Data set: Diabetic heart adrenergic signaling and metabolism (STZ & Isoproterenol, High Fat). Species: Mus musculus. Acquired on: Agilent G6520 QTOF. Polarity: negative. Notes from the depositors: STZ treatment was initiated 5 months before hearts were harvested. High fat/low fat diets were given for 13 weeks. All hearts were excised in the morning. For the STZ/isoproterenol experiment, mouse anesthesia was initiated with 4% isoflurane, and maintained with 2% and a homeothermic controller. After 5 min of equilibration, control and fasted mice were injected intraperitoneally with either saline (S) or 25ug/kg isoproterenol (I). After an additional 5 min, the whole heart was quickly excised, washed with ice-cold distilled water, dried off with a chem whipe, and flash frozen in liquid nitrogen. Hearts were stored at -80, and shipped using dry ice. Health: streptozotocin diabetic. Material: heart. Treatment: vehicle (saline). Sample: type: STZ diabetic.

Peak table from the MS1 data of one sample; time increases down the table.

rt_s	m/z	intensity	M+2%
924	345.072	1.2e3	-
924	425.055	9.8e2	-
925	709.916	1.5e3	-
926	387.100	3.9e3	-
927	515.267	1.4e3	-
927	198.943	1.2e3	-
928	388.112	1.0e3	-
930	501.244	9.8e2	-
931	503.252	1.2e3	-
933	145.053	1.3e3	-
934	254.061	9.1e2	-
935	470.236	1.5e3	-
936	488.258	1.1e3	-
936	177.027	8.3e2	-
937	489.257	1.6e3	-
937	274.040	1.4e3	-
937	381.970	1.1e3	-
937	228.088	1.0e3	-
937	417.946	8.3e2	-
938	182.048	2.5e3	-
938	288.052	1.3e3	-
938	167.028	9.9e2	-
939	122.971	1.7e3	-
939	96.963	1.6e3	-
939	365.997	1.6e3	-
939	401.973	1.2e3	-
939	503.258	1.1e3	-
939	463.251	9.5e2	-
939	146.037	8.4e2	-
940	168.033	4.5e3	-
940	242.067	1.8e3	-
940	346.016	1.4e3	-
940	254.064	1.3e3	-
940	95.955	8.7e2	-
941	143.037	2.0e3	-
941	78.953	1.2e3	-
941	236.850	1.1e3	-
942	254.063	9.5e2	-
942	529.267	8.5e2	-
943	345.070	1.7e3	-
